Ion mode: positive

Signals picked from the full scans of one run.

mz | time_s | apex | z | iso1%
746.394 | 190 | 3.3e3 | - | -
770.687 | 190 | 3.3e3 | 3 | 113
529.798 | 191 | 8.3e3 | - | -
439.165 | 191 | 7.4e3 | - | -
746.383 | 191 | 2.9e3 | - | -
477.303 | 191 | 4.0e3 | - | -
335.091 | 191 | 3.2e3 | - | -
241.102 | 191 | 1.9e4 | 1 | 11
120.080 | 191 | 1.1e4 | - | -
192.101 | 191 | 9.4e3 | - | -
238.105 | 191 | 7.8e3 | - | -
147.536 | 191 | 7.0e3 | - | -
672.847 | 191 | 5.8e3 | 2 | 71
138.532 | 191 | 5.1e3 | - | -
317.081 | 191 | 5.1e3 | - | -
260.090 | 191 | 4.7e3 | - | -
218.977 | 191 | 3.7e3 | - | -
256.954 | 192 | 3.1e3 | - | -
236.999 | 192 | 5.2e3 | - | -
672.352 | 192 | 3.3e3 | - | -
477.184 | 192 | 9.0e3 | 2 | 46
318.455 | 192 | 6.7e3 | - | -
500.042 | 192 | 3.9e3 | - | -
915.398 | 192 | 3.1e3 | - | -
188.070 | 193 | 8.4e3 | - | -
130.064 | 193 | 5.3e3 | - | -
285.055 | 193 | 3.6e3 | - | -
500.297 | 193 | 3.2e3 | - | -
244.027 | 193 | 3.0e3 | - | -
206.080 | 193 | 7.2e3 | - | -
376.222 | 193 | 4.6e3 | 1 | 32
425.566 | 193 | 3.0e3 | 3 | 44
282.903 | 194 | 3.2e3 | - | -
423.171 | 194 | 1.1e4 | - | -
596.354 | 194 | 5.0e3 | 3 | 109
635.829 | 194 | 3.0e3 | - | -
394.195 | 194 | 5.2e3 | - | -
411.940 | 194 | 4.5e3 | - | -
425.166 | 194 | 4.0e3 | - | -
549.261 | 194 | 3.3e3 | - | -
481.981 | 195 | 4.9e3 | - | -
412.187 | 195 | 4.8e3 | - | -
620.599 | 195 | 4.6e3 | - | -
548.917 | 195 | 3.5e3 | - | -
279.089 | 195 | 7.2e3 | - | -
671.842 | 195 | 3.9e3 | 2 | 75
710.869 | 195 | 5.3e3 | 2 | 73
273.951 | 195 | 4.9e3 | - | -
545.322 | 195 | 4.0e3 | - | -
565.316 | 195 | 3.9e3 | - | -
486.899 | 195 | 3.8e3 | 3 | 87
565.057 | 195 | 3.1e3 | - | -
564.810 | 195 | 2.9e3 | - | -
218.148 | 196 | 5.5e3 | - | -
482.532 | 196 | 5.0e3 | - | -
642.706 | 196 | 4.4e3 | 3 | 84
61.010 | 196 | 3.8e3 | - | -
203.063 | 196 | 1.1e4 | 1 | 13
553.745 | 196 | 6.4e3 | 2 | 62
696.402 | 196 | 3.1e3 | - | -
229.139 | 196 | 3.5e3 | - | -
786.376 | 196 | 6.7e3 | 1 | 42
676.602 | 197 | 7.3e3 | - | -
616.800 | 197 | 4.8e3 | 1 | 33
888.168 | 197 | 3.1e3 | - | -
666.630 | 197 | 1.2e4 | - | -
666.380 | 197 | 8.5e3 | 2 | 106
676.355 | 197 | 5.9e3 | 2 | 107
747.779 | 197 | 4.5e3 | - | -
676.120 | 197 | 4.3e3 | - | -
149.043 | 197 | 4.0e3 | - | -
730.734 | 197 | 4.0e3 | 3 | 98
583.832 | 197 | 3.9e3 | 2 | 61
541.093 | 197 | 3.0e3 | - | -
748.181 | 197 | 2.9e3 | - | -
602.804 | 197 | 2.9e3 | - | -
717.377 | 197 | 9.0e3 | 1 | 38
256.168 | 197 | 8.5e3 | - | -
581.283 | 197 | 5.6e3 | 2 | 53
649.828 | 197 | 5.1e3 | 2 | 119
650.578 | 197 | 3.6e3 | - | -
579.339 | 197 | 3.0e3 | 1 | 55
378.166 | 198 | 3.6e3 | 2 | 60
255.010 | 198 | 3.3e3 | - | -
278.027 | 198 | 2.9e3 | - | -
315.072 | 198 | 4.2e3 | - | -
471.941 | 198 | 3.9e3 | 3 | 111
425.625 | 198 | 6.6e3 | - | -
774.351 | 198 | 5.6e3 | 1 | 41
796.332 | 198 | 3.5e3 | - | -
398.663 | 198 | 3.3e3 | - | -
812.295 | 198 | 3.1e3 | - | -
656.336 | 198 | 2.9e3 | 2 | 105
218.977 | 199 | 4.3e3 | - | -
656.585 | 199 | 4.1e3 | 2 | 48
744.683 | 199 | 1.7e4 | - | -
909.941 | 199 | 1.1e4 | - | -
452.954 | 199 | 6.9e3 | - | -
682.877 | 199 | 6.8e3 | - | -
452.707 | 199 | 6.5e3 | 2 | 61
910.277 | 199 | 6.2e3 | - | -
603.602 | 199 | 4.9e3 | 3 | 73
644.260 | 199 | 3.8e3 | 2 | 54
619.857 | 199 | 3.4e3 | - | -
910.503 | 199 | 3.1e3 | - | -
819.050 | 199 | 1.9e4 | - | -
910.053 | 199 | 9.8e3 | - | -
285.131 | 199 | 6.8e3 | - | -
800.915 | 199 | 6.6e3 | - | -
126.990 | 199 | 4.9e3 | - | -
910.386 | 199 | 4.3e3 | - | -
819.556 | 199 | 4.0e3 | - | -
341.132 | 199 | 3.0e3 | - | -
508.300 | 199 | 2.9e3 | - | -
255.942 | 200 | 1.2e4 | - | -
910.165 | 200 | 8.1e3 | - | -
800.904 | 200 | 7.5e3 | - | -
819.450 | 200 | 6.1e3 | - | -
264.075 | 200 | 4.5e3 | - | -
429.845 | 200 | 4.4e3 | 3 | 49
800.656 | 200 | 3.8e3 | 2 | 155
625.287 | 200 | 3.8e3 | - | -
841.383 | 200 | 3.7e3 | - | -
608.968 | 200 | 3.2e3 | 3 | 109
675.350 | 200 | 6.8e3 | - | -
357.155 | 200 | 6.2e3 | - | -
706.388 | 200 | 3.8e3 | 2 | 111
431.189 | 200 | 3.2e3 | - | -
553.807 | 200 | 3.1e3 | - | -
715.516 | 200 | 6.2e3 | 3 | 71
858.409 | 201 | 7.3e3 | - | -
858.609 | 201 | 6.6e3 | - | -
858.210 | 201 | 5.7e3 | - | -
715.677 | 201 | 5.4e3 | - | -
146.059 | 201 | 3.9e3 | - | -
656.596 | 201 | 3.6e3 | - | -
859.012 | 201 | 3.1e3 | - | -
858.813 | 201 | 5.9e3 | - | -
656.354 | 201 | 3.1e3 | - | -
690.116 | 201 | 9.5e3 | 2 | 117
243.088 | 201 | 8.8e3 | - | -
272.933 | 201 | 8.7e3 | - | -
630.136 | 201 | 2.9e3 | - | -
681.387 | 201 | 1.7e4 | - | -
690.370 | 201 | 1.4e4 | 2 | 50
690.126 | 201 | 9.6e3 | - | -
243.085 | 201 | 9.2e3 | - | -
907.171 | 201 | 9.0e3 | 3 | 141
552.700 | 201 | 8.3e3 | - | -
699.860 | 201 | 4.7e3 | 2 | 53
629.735 | 201 | 4.5e3 | - | -
686.374 | 201 | 4.0e3 | 2 | 57
919.823 | 201 | 4.0e3 | 3 | 137
629.936 | 201 | 3.9e3 | - | -
629.535 | 201 | 2.9e3 | - | -
846.070 | 202 | 1.6e4 | - | -
552.499 | 202 | 1.2e4 | - | -
846.367 | 202 | 8.9e3 | - | -
552.303 | 202 | 7.3e3 | - | -
552.904 | 202 | 4.8e3 | - | -
940.405 | 202 | 4.2e3 | - | -
940.523 | 202 | 3.5e3 | - | -
940.070 | 202 | 1.2e4 | - | -
939.963 | 202 | 1.2e4 | - | -
942.393 | 202 | 1.2e4 | 2 | 77
940.184 | 202 | 1.0e4 | - | -
687.887 | 202 | 9.8e3 | 2 | 42
769.425 | 202 | 9.8e3 | - | -
940.299 | 202 | 8.2e3 | - | -
641.251 | 202 | 6.4e3 | 3 | 90
687.636 | 202 | 5.9e3 | 2 | 123
508.788 | 202 | 4.0e3 | 2 | 75
594.548 | 202 | 3.6e3 | - | -
257.135 | 202 | 3.6e3 | - | -
755.386 | 202 | 6.3e3 | 2 | 49
755.634 | 202 | 5.4e3 | - | -
610.541 | 202 | 5.2e3 | - | -
610.340 | 202 | 3.7e3 | - | -
755.880 | 202 | 3.6e3 | - | -
324.175 | 202 | 2.9e3 | - | -
940.289 | 203 | 6.5e3 | - | -
694.415 | 203 | 6.3e3 | 2 | 88
508.954 | 203 | 5.6e3 | 3 | 53
574.921 | 203 | 5.1e3 | - | -
610.743 | 203 | 4.6e3 | - | -
846.565 | 203 | 3.8e3 | - | -
698.643 | 203 | 3.6e3 | - | -
714.645 | 203 | 2.9e3 | - | -
610.940 | 203 | 2.9e3 | - | -
732.659 | 203 | 1.0e4 | - | -
718.640 | 203 | 9.1e3 | - | -
575.117 | 203 | 8.0e3 | - | -
981.196 | 203 | 7.1e3 | 3 | 196
575.315 | 203 | 6.8e3 | - | -
718.391 | 203 | 6.5e3 | 2 | 104
596.915 | 203 | 6.1e3 | - | -
491.438 | 203 | 5.3e3 | - | -
944.865 | 203 | 5.0e3 | 3 | 186
742.137 | 203 | 4.9e3 | - | -
581.933 | 203 | 4.2e3 | - | -
975.872 | 203 | 4.0e3 | 3 | 149
540.304 | 203 | 3.2e3 | 2 | 69
968.548 | 203 | 1.8e4 | 3 | 184
589.729 | 203 | 1.4e4 | - | -
732.404 | 203 | 1.1e4 | 2 | 59
745.884 | 203 | 9.0e3 | - | -
732.157 | 203 | 6.3e3 | 1 | 47
597.112 | 203 | 5.9e3 | - | -
586.326 | 203 | 5.7e3 | - | -
586.130 | 203 | 5.6e3 | - | -
741.897 | 203 | 5.6e3 | 2 | 67
745.641 | 203 | 5.1e3 | 2 | 139
581.737 | 203 | 4.9e3 | - | -
557.363 | 203 | 4.4e3 | - | -
919.852 | 203 | 4.4e3 | 3 | 163
922.955 | 203 | 4.1e3 | - | -
977.894 | 203 | 4.0e3 | 1 | 70
586.533 | 203 | 3.9e3 | - | -
596.716 | 203 | 3.8e3 | - | -
581.541 | 203 | 3.6e3 | - | -
597.311 | 203 | 3.3e3 | - | -
811.801 | 203 | 3.3e3 | 3 | 106
585.923 | 203 | 3.3e3 | - | -
491.104 | 203 | 3.0e3 | 2 | 89
733.667 | 204 | 1.7e4 | 2 | 124
830.358 | 204 | 1.5e4 | - | -
736.899 | 204 | 1.5e4 | - | -
922.392 | 204 | 7.7e3 | 3 | 105
743.401 | 204 | 7.1e3 | 2 | 47
594.928 | 204 | 7.0e3 | - | -
716.159 | 204 | 6.0e3 | 2 | 49
978.209 | 204 | 5.7e3 | - | -
978.550 | 204 | 4.9e3 | - | -
594.727 | 204 | 4.9e3 | - | -
595.325 | 204 | 4.3e3 | - | -
715.904 | 204 | 3.2e3 | 2 | 112
830.454 | 204 | 1.3e4 | - | -
463.142 | 204 | 1.3e4 | 1 | 20
509.135 | 204 | 1.2e4 | 1 | 25
377.183 | 204 | 1.1e4 | 1 | 20
126.127 | 204 | 1.1e4 | - | -
830.558 | 204 | 1.0e4 | - | -
922.509 | 204 | 9.0e3 | - | -
447.385 | 204 | 7.6e3 | - | -
595.128 | 204 | 6.3e3 | - | -
743.650 | 204 | 5.5e3 | - | -
922.844 | 204 | 5.4e3 | - | -
389.210 | 204 | 5.1e3 | - | -
451.167 | 204 | 4.5e3 | - | -
526.128 | 204 | 4.2e3 | - | -
532.144 | 204 | 3.1e3 | - | -
744.679 | 204 | 1.4e4 | - | -
744.422 | 204 | 8.1e3 | 2 | 118
855.367 | 204 | 7.0e3 | - | -
857.368 | 204 | 5.5e3 | - | -
603.537 | 204 | 4.6e3 | - | -
728.612 | 204 | 4.2e3 | - | -
583.486 | 204 | 4.1e3 | - | -
992.557 | 204 | 4.0e3 | - | -
754.162 | 204 | 3.9e3 | - | -
431.193 | 204 | 3.6e3 | - | -
603.326 | 204 | 3.1e3 | - | -
278.024 | 204 | 2.9e3 | - | -
744.672 | 205 | 1.2e4 | 2 | 46
583.089 | 205 | 7.0e3 | - | -
583.288 | 205 | 6.0e3 | - | -
792.090 | 205 | 5.4e3 | 3 | 151
846.476 | 205 | 3.2e3 | - | -
282.903 | 205 | 2.9e3 | - | -
582.893 | 205 | 3.9e3 | - | -
754.405 | 205 | 3.4e3 | - | -
203.063 | 206 | 1.5e4 | 1 | 12
202.013 | 206 | 4.8e3 | - | -
126.993 | 206 | 4.4e3 | - | -
805.587 | 206 | 4.3e3 | - | -
282.907 | 206 | 3.2e3 | - | -
805.393 | 206 | 5.2e3 | - | -
805.196 | 206 | 3.8e3 | - | -
602.819 | 206 | 3.3e3 | 3 | 79
805.789 | 206 | 3.2e3 | - | -
433.151 | 207 | 9.0e3 | - | -
723.401 | 207 | 8.2e3 | - | -
723.175 | 207 | 6.7e3 | 2 | 101
733.151 | 207 | 3.3e3 | - | -
435.151 | 207 | 3.3e3 | - | -
544.304 | 207 | 4.9e3 | - | -
881.483 | 207 | 4.5e3 | 3 | 144
770.128 | 207 | 3.4e3 | - | -
555.293 | 207 | 2.9e3 | - | -
616.106 | 207 | 1.2e4 | - | -
615.498 | 207 | 1.1e4 | 1 | 29
616.307 | 207 | 6.0e3 | - | -
638.014 | 207 | 3.3e3 | - | -
513.083 | 207 | 2.9e3 | - | -
661.614 | 207 | 2.9e3 | - | -
616.100 | 208 | 1.1e4 | - | -
513.090 | 208 | 3.5e3 | 2 | 101
623.546 | 208 | 5.7e3 | - | -
732.386 | 208 | 4.9e3 | 1 | 44
732.185 | 208 | 4.4e3 | - | -
778.674 | 208 | 3.5e3 | - | -
469.265 | 208 | 3.0e3 | 3 | 113
769.187 | 208 | 1.1e4 | 2 | 151
778.925 | 208 | 6.1e3 | 2 | 69
563.118 | 208 | 5.2e3 | - | -
751.681 | 208 | 4.8e3 | - | -
623.142 | 208 | 4.8e3 | - | -
218.974 | 208 | 4.1e3 | - | -
740.164 | 208 | 3.8e3 | - | -
518.749 | 208 | 3.6e3 | - | -
732.591 | 208 | 3.6e3 | - | -
563.516 | 208 | 3.6e3 | - | -
751.931 | 208 | 3.4e3 | - | -
236.168 | 208 | 3.0e3 | - | -
304.247 | 209 | 9.5e3 | 1 | 18
779.176 | 209 | 5.9e3 | - | -
199.187 | 209 | 5.1e3 | - | -
776.688 | 209 | 3.8e3 | - | -
562.923 | 209 | 3.6e3 | - | -
703.642 | 209 | 2.9e3 | - | -
776.445 | 209 | 4.6e3 | - | -
278.027 | 209 | 3.2e3 | - | -
229.142 | 209 | 1.0e4 | - | -
255.010 | 209 | 3.2e3 | - | -
516.336 | 210 | 3.2e3 | - | -
255.945 | 210 | 1.2e4 | - | -
331.207 | 210 | 1.0e4 | - | -
202.015 | 210 | 3.4e3 | - | -
177.953 | 211 | 6.6e3 | - | -
98.984 | 211 | 4.5e3 | - | -
257.975 | 211 | 4.4e3 | - | -
940.849 | 211 | 3.3e3 | - | -
316.053 | 211 | 1.7e4 | - | -
318.877 | 211 | 1.4e4 | - | -
231.907 | 211 | 8.8e3 | - | -
100.112 | 211 | 6.0e3 | - | -
550.642 | 211 | 3.1e3 | - | -
696.834 | 211 | 4.5e3 | - | -
557.667 | 211 | 3.7e3 | - | -
557.274 | 211 | 3.4e3 | - | -
696.340 | 211 | 3.1e3 | 1 | 53
255.942 | 212 | 1.5e4 | - | -
557.465 | 212 | 3.9e3 | - | -
559.513 | 212 | 3.7e3 | 2 | 84
697.081 | 212 | 2.9e3 | - | -
177.155 | 212 | 6.0e3 | 1 | 18
772.404 | 212 | 4.3e3 | - | -
686.939 | 212 | 3.5e3 | - | -
171.385 | 213 | 1.4e4 | - | -
89.070 | 213 | 1.0e4 | - | -
273.112 | 213 | 9.0e3 | - | -
296.126 | 213 | 5.1e3 | - | -
347.299 | 213 | 4.9e3 | - | -
772.206 | 213 | 3.8e3 | - | -
687.137 | 213 | 3.8e3 | - | -
843.461 | 213 | 3.1e3 | - | -
843.663 | 213 | 3.0e3 | - | -
174.184 | 213 | 3.9e3 | - | -
273.951 | 214 | 4.7e3 | - | -
115.961 | 214 | 3.3e3 | - | -
737.603 | 214 | 5.5e3 | - | -
590.082 | 214 | 5.0e3 | - | -
737.353 | 214 | 4.2e3 | 2 | 69
737.095 | 214 | 3.1e3 | - | -
590.288 | 214 | 4.6e3 | - | -
209.199 | 214 | 3.1e3 | - | -
231.904 | 215 | 7.1e3 | - | -
720.312 | 215 | 3.5e3 | 3 | 102
732.955 | 215 | 3.4e3 | - | -
695.882 | 216 | 3.5e3 | 2 | 71
970.928 | 216 | 3.5e3 | - | -
218.974 | 216 | 4.0e3 | - | -
745.633 | 216 | 4.2e3 | 2 | 52
202.011 | 216 | 3.7e3 | - | -
745.876 | 216 | 3.4e3 | - | -
241.200 | 216 | 3.1e3 | - | -
255.945 | 217 | 1.3e4 | - | -
236.164 | 217 | 5.1e3 | - | -
295.051 | 217 | 4.9e3 | - | -
149.058 | 217 | 1.6e4 | 1 | 13
199.129 | 217 | 7.1e3 | - | -
217.104 | 217 | 5.6e3 | - | -
815.415 | 217 | 4.6e3 | 2 | 56
815.666 | 218 | 4.8e3 | - | -
154.988 | 218 | 3.4e3 | - | -
646.828 | 218 | 3.0e3 | - | -
236.999 | 218 | 5.2e3 | - | -
312.150 | 218 | 4.7e3 | - | -
646.574 | 218 | 3.9e3 | - | -
531.742 | 219 | 5.3e3 | 1 | 21
456.188 | 219 | 4.1e3 | 2 | 48
278.024 | 219 | 3.2e3 | - | -
126.990 | 219 | 5.0e3 | - | -
234.203 | 219 | 4.2e3 | - | -
202.015 | 219 | 3.4e3 | - | -
255.013 | 219 | 3.3e3 | - | -
218.151 | 220 | 5.8e3 | - | -
808.985 | 220 | 3.4e3 | 2 | 83
787.928 | 220 | 3.2e3 | - | -
272.936 | 221 | 8.2e3 | - | -
